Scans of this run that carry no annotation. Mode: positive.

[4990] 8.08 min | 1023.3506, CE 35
Ion m/z: 120.080 136.075 147.076 178.286 248.123 398.203 416.213 702.340 703.344 1019.143 1020.086 1020.589 1021.119 1023.350
Relative: 490 410 440 887 388 227 999 449 191 193 208 223 199 379

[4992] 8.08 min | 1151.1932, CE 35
Ion m/z: 120.080 136.075 147.076 149.606 149.616 149.626 248.123 270.145 288.155 416.213 702.340 1142.166 1148.070 1148.832
Relative: 525 502 366 434 524 355 422 278 927 999 370 259 281 305

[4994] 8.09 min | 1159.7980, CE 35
Ion m/z: 120.080 130.049 136.075 147.076 248.124 398.203 416.213 417.216 702.340 1153.317 1156.670 1157.262 1158.062 1158.204
Relative: 230 138 210 251 351 150 999 226 286 117 119 137 279 272

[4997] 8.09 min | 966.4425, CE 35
Ion m/z: 120.080 136.075 147.076 178.287 248.124 398.202 416.213 702.340 961.689 962.438 963.173 963.791 964.323 966.446
Relative: 490 340 315 999 360 202 797 283 167 236 167 273 166 389

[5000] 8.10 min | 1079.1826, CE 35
Ion m/z: 120.080 136.075 147.076 178.285 248.123 270.144 288.155 416.213 417.215 702.340 1069.043 1075.741 1076.909 1077.119
Relative: 702 654 352 450 369 248 944 999 257 374 387 418 251 309

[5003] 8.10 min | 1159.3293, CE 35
Ion m/z: 120.080 136.075 147.076 178.282 178.292 248.124 398.203 416.213 417.217 702.340 1145.575 1152.158 1154.725 1155.400
Relative: 289 178 317 191 694 317 167 999 222 376 198 148 178 176

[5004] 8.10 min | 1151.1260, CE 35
Ion m/z: 120.080 136.075 149.602 149.612 149.622 248.123 270.144 288.155 416.213 1146.081 1147.975 1148.340 1148.591 1151.120
Relative: 324 329 288 501 407 339 251 694 843 235 274 487 261 999

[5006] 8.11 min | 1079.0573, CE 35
Ion m/z: 120.080 136.075 147.076 178.292 248.124 288.155 416.213 1074.603 1075.487 1076.063 1076.612 1076.989 1077.172 1079.042
Relative: 546 372 301 999 382 836 744 347 301 327 271 352 444 849

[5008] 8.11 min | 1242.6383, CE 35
Ion m/z: 120.080 130.049 136.075 147.076 178.288 248.123 398.203 416.213 417.216 702.341 1238.574 1238.875 1239.123 1239.433
Relative: 146 105 108 250 651 339 131 999 203 234 199 110 112 117

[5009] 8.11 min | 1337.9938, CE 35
Ion m/z: 147.076 148.647 148.656 148.664 178.286 248.124 398.203 416.214 417.217 702.341 1330.847 1332.542 1334.357 1335.452
Relative: 183 137 144 117 237 295 148 999 182 218 107 107 150 160

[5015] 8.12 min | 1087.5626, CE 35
Ion m/z: 120.080 136.075 147.076 178.282 178.291 248.123 398.204 416.213 417.217 702.341 1080.186 1082.555 1083.923 1085.678
Relative: 342 320 346 190 953 411 175 999 219 400 153 156 340 206

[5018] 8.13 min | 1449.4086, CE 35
Ion m/z: 147.076 161.007 161.016 161.025 161.034 161.044 161.053 178.284 248.124 398.203 416.214 417.216 702.342 1445.426
Relative: 144 132 140 185 166 146 146 151 271 178 999 168 155 141

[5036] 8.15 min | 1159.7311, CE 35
Ion m/z: 120.080 136.075 147.076 178.287 248.124 398.203 416.213 417.216 702.340 1154.709 1155.842 1156.529 1157.917 1159.744
Relative: 195 233 340 530 356 180 999 218 303 146 225 176 169 212

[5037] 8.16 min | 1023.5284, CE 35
Ion m/z: 120.080 136.075 147.076 178.283 178.293 248.124 416.214 417.217 702.340 1019.232 1019.815 1021.116 1021.333 1021.529
Relative: 455 336 379 402 398 470 999 190 433 198 206 253 208 239

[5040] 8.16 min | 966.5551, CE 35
Ion m/z: 120.080 136.075 147.076 149.599 149.609 149.619 248.124 416.213 702.341 960.159 963.259 964.114 964.496 964.776
Relative: 628 519 386 250 396 376 430 999 362 352 313 340 480 312

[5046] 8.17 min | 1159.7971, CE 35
Ion m/z: 120.080 136.075 147.076 149.608 149.618 248.124 398.203 416.213 417.216 702.340 1154.696 1157.689 1158.145 1159.793
Relative: 268 181 302 264 253 380 241 999 200 374 173 229 192 459

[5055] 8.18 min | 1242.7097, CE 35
Ion m/z: 120.080 136.075 147.076 248.124 398.203 416.214 417.217 544.272 702.341 1236.724 1237.211 1238.556 1239.928 1241.153
Relative: 153 162 252 351 170 999 200 110 263 119 133 116 111 182

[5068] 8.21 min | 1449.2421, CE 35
Ion m/z: 147.076 161.007 161.016 161.025 161.034 161.043 161.053 248.124 270.144 398.203 416.214 417.217 702.341 1449.256
Relative: 154 118 132 149 150 139 120 283 126 159 999 202 153 410

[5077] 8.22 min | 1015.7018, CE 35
Ion m/z: 120.080 136.075 147.076 149.601 149.611 149.621 248.123 288.155 416.214 702.341 1003.049 1009.330 1009.500 1013.688
Relative: 999 714 393 337 557 448 329 789 857 378 324 327 411 431

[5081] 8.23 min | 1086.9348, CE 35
Ion m/z: 120.080 136.075 147.076 248.124 398.203 416.213 417.216 702.341 1080.295 1082.544 1083.369 1084.381 1084.618 1085.378
Relative: 386 355 301 404 241 999 230 362 215 338 182 300 253 218

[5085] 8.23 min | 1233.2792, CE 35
Ion m/z: 120.080 136.075 147.076 178.282 178.292 248.123 270.144 288.155 416.213 702.340 1203.479 1229.053 1229.704 1231.560
Relative: 298 274 263 397 788 354 231 808 999 223 230 240 260 416

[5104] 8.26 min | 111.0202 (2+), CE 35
Ion m/z: 42.034 43.018 55.054 75.935 79.498 88.004 88.503 97.009 97.508 100.011 115.964 116.962 134.972 178.285
Relative: 215 105 46 81 131 106 999 31 61 217 53 453 52 56

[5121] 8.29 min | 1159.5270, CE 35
Ion m/z: 120.080 136.075 147.076 178.285 178.295 248.124 398.203 416.214 417.217 702.341 815.423 1153.589 1156.432 1156.604
Relative: 189 196 270 517 155 408 126 999 210 323 128 143 172 117

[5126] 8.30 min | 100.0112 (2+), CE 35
Ion m/z: 43.018 44.013 44.021 44.049 55.018 55.054 56.049 58.029 58.065 69.033 72.044 72.081 82.065 83.012
Relative: 999 877 256 344 380 917 996 601 243 260 398 267 389 360

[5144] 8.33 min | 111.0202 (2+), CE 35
Ion m/z: 42.034 43.018 55.054 75.935 79.498 88.004 88.503 93.946 97.009 97.508 100.011 115.964 116.962 134.972
Relative: 206 89 36 86 132 94 999 38 32 61 178 56 480 53

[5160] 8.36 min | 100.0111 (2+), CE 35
Ion m/z: 43.018 44.013 55.018 55.054 56.049 57.070 58.028 58.065 72.044 72.081 82.065 83.012 83.085 178.288
Relative: 961 920 419 775 999 211 548 275 297 282 378 265 248 240

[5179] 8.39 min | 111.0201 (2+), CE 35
Ion m/z: 42.034 43.018 55.054 75.935 79.498 88.004 88.503 93.946 97.009 97.508 100.011 115.964 116.962 134.972
Relative: 199 71 30 88 70 60 999 40 36 95 219 44 444 74

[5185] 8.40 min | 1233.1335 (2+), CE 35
Ion m/z: 120.080 129.102 136.075 138.055 147.076 149.606 149.617 149.626 169.097 248.124 270.144 288.155 416.213 616.172
Relative: 999 751 661 263 213 216 261 200 238 230 251 500 553 299

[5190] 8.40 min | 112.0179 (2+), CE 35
Ion m/z: 42.034 58.932 75.935 76.995 79.498 88.503 89.002 89.005 91.006 93.946 97.508 100.011 116.962 134.972
Relative: 181 28 90 23 136 999 38 46 27 39 56 190 493 55

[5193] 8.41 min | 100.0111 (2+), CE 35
Ion m/z: 42.034 43.018 44.013 44.049 50.726 55.018 55.054 56.049 58.029 69.033 72.044 72.081 82.065 178.289
Relative: 283 709 768 263 194 530 999 943 597 196 575 248 241 805

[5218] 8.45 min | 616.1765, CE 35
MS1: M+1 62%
Ion m/z: 104.107 120.952 173.122 219.860 241.104 378.006 392.918 498.150 525.718 552.255 557.163 616.175
Relative: 363 176 179 179 147 174 172 543 159 159 701 999

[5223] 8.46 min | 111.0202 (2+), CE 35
Ion m/z: 42.034 43.018 55.054 75.935 79.498 88.004 88.503 91.006 93.946 97.508 100.011 115.964 116.962 134.972
Relative: 209 56 26 84 151 75 999 27 41 64 222 44 486 56

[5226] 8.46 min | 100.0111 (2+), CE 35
Ion m/z: 42.034 43.018 44.013 44.021 55.018 55.054 56.049 58.028 72.044 72.080 82.065 83.012 83.085 178.288
Relative: 255 719 755 220 519 877 999 492 558 358 335 224 212 227

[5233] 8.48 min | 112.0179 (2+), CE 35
Ion m/z: 42.034 58.932 75.935 76.995 79.498 88.503 89.002 89.005 93.946 97.508 100.011 102.946 116.962 134.972
Relative: 186 31 101 16 42 999 25 44 33 117 218 17 457 61

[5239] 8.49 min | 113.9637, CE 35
Ion m/z: 40.987 41.038 42.034 43.018 44.013 44.049 58.998 62.024 68.049 71.029 73.047 80.034 82.013 100.024
Relative: 74 44 147 40 23 50 72 116 34 999 22 184 101 36

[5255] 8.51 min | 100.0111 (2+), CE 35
Ion m/z: 43.018 44.013 44.049 50.725 55.018 55.054 56.049 58.029 72.044 72.081 82.065 83.013 178.282 178.291
Relative: 438 370 104 170 167 446 443 208 202 123 130 119 225 999

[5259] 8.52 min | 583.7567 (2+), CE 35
Ion m/z: 253.133 269.128 271.108 279.112 285.123 297.123 298.127 299.139 300.142 465.228 523.234 565.243 566.241 585.260
Relative: 31 34 20 24 19 999 187 82 15 21 19 29 15 41

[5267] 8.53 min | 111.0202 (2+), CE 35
Ion m/z: 42.034 43.018 55.054 58.932 75.935 79.498 88.004 88.503 93.946 97.508 100.011 115.964 116.962 134.972
Relative: 180 56 25 25 80 111 59 999 35 67 198 42 466 58

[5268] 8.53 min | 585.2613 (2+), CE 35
Ion m/z: 163.436 178.291 194.866 209.642 268.513 286.739 287.068 291.726 297.124 298.127 299.128 431.570 585.260 751.454
Relative: 58 169 62 57 56 59 57 57 124 196 98 58 999 67

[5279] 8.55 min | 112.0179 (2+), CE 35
Ion m/z: 42.034 58.932 75.935 79.498 88.503 89.002 89.005 93.946 97.508 100.011 116.962 134.972 157.988 178.286
Relative: 195 28 96 32 999 25 39 28 127 253 489 79 20 44

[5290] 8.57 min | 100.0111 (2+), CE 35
Ion m/z: 41.038 42.034 43.018 44.013 55.018 55.054 56.049 58.029 58.065 72.044 72.081 82.065 83.012 178.285
Relative: 286 270 838 999 281 978 891 524 244 472 284 352 284 293

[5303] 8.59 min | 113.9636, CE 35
Ion m/z: 40.987 41.038 42.034 43.018 44.013 44.049 58.998 62.024 68.049 71.029 80.034 82.013 91.001 100.024
Relative: 71 40 151 35 25 49 82 127 30 999 155 92 19 38

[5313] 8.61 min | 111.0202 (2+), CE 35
Ion m/z: 42.034 43.018 58.932 75.935 79.498 88.004 88.503 93.946 97.009 97.508 100.011 115.964 116.962 134.972
Relative: 205 47 25 92 43 36 999 32 33 119 268 36 502 70

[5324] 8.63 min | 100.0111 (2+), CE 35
Ion m/z: 42.034 43.018 44.013 44.021 44.049 55.018 55.054 56.049 58.029 58.065 72.044 72.081 82.065 83.085
Relative: 201 672 605 240 251 363 999 862 412 207 449 313 367 268

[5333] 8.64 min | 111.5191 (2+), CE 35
Ion m/z: 42.034 43.018 75.935 79.498 88.004 88.503 89.005 93.946 97.009 97.508 100.011 115.964 116.962 134.972
Relative: 191 28 88 41 29 999 39 36 25 106 231 26 455 71

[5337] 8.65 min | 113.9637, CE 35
Ion m/z: 40.987 41.038 42.034 43.018 44.013 44.049 58.998 62.024 68.049 69.070 71.029 80.034 82.014 100.024
Relative: 80 47 143 31 28 42 68 106 35 18 999 164 84 38

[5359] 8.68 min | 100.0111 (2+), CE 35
Ion m/z: 42.034 43.018 44.013 55.018 55.054 56.049 58.029 69.033 72.044 72.081 82.028 82.065 83.013 178.292
Relative: 293 812 753 321 916 999 524 242 462 330 238 332 294 426

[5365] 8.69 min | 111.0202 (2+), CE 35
Ion m/z: 42.034 43.018 55.054 58.932 75.935 88.503 93.946 97.009 97.508 100.011 115.964 116.962 134.972 157.988
Relative: 276 68 24 36 102 999 40 50 318 466 48 546 197 42

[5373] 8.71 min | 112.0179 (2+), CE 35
Ion m/z: 42.034 58.932 75.935 79.498 88.503 89.002 89.005 93.946 97.508 100.011 102.946 116.962 134.972 157.988
Relative: 181 29 92 42 999 23 48 35 111 248 19 486 75 18

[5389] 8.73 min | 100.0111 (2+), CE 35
Ion m/z: 41.038 42.034 43.018 44.013 44.049 55.018 55.054 56.049 58.029 72.044 72.081 82.065 83.085 178.289
Relative: 221 261 930 953 289 418 999 828 652 353 393 398 276 313

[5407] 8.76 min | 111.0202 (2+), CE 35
Ion m/z: 42.034 43.018 58.932 75.935 79.497 88.503 93.946 97.009 97.508 100.011 115.964 116.962 134.972 157.988
Relative: 237 44 30 107 22 999 41 47 278 444 39 523 161 47

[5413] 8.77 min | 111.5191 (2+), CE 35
Ion m/z: 42.034 43.018 58.932 75.935 79.498 88.004 88.503 89.005 93.946 97.508 100.011 115.964 116.962 134.972
Relative: 210 32 34 108 165 39 999 39 34 52 195 29 559 53

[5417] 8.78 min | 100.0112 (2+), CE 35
Ion m/z: 42.034 43.018 44.013 44.021 44.049 55.018 55.054 56.049 58.029 72.044 72.080 82.065 83.013 178.289
Relative: 388 823 597 224 192 340 999 907 500 313 308 271 253 305

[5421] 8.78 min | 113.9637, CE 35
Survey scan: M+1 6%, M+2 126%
Ion m/z: 40.987 41.038 42.034 43.018 44.013 44.049 58.998 62.024 68.049 71.029 79.054 80.034 82.013 100.024
Relative: 81 37 136 38 33 46 64 116 29 999 25 200 91 39

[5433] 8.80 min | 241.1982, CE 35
Ion m/z: 43.018 57.070 59.031 62.990 75.026 77.041 81.070 93.036 95.085 109.101 115.057 116.052 121.101 241.198
Relative: 50 25 27 26 999 27 27 702 41 29 39 64 22 39

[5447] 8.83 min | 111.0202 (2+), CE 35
Ion m/z: 42.034 43.018 58.932 75.935 79.498 88.503 93.946 97.009 97.508 100.011 115.964 116.962 134.972 157.988
Relative: 272 53 36 107 34 999 37 54 354 648 41 557 254 100

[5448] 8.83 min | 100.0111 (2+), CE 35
Ion m/z: 42.034 43.018 44.013 44.049 55.018 55.054 56.049 58.029 58.065 68.994 72.044 82.065 83.013 178.289
Relative: 156 999 561 194 300 778 641 459 205 155 252 176 153 155

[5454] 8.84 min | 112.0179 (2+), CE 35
Ion m/z: 42.034 58.932 75.935 79.497 85.943 88.503 89.005 93.946 97.508 100.011 102.946 116.962 134.972 157.988
Relative: 217 30 112 25 20 999 47 33 179 313 20 550 110 26

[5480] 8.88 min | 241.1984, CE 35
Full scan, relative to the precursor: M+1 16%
Ion m/z: 43.018 55.054 59.031 62.990 69.070 75.026 77.041 81.070 93.036 95.085 115.057 116.052 121.101 241.198
Relative: 48 21 26 20 20 999 19 26 668 31 31 64 18 33

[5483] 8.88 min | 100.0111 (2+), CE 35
Ion m/z: 41.038 42.034 43.018 44.013 44.049 55.018 55.054 56.049 58.029 58.065 72.044 72.080 82.065 178.286
Relative: 273 326 711 822 241 348 999 667 543 269 465 320 312 413

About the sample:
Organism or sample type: Homo sapiens
Acquired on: Thermo Orbitrap Fusion Lumos Tribrid
Sample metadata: clinical group: leukemia, short-term responder to CD19 CAR T therapy; time: day 28 after CAR T infusion; treatment: CD19 CAR T cell therapy; material: bone marrow serum; method: reversed-phase positive; sample source: Bone marrow serum
Study: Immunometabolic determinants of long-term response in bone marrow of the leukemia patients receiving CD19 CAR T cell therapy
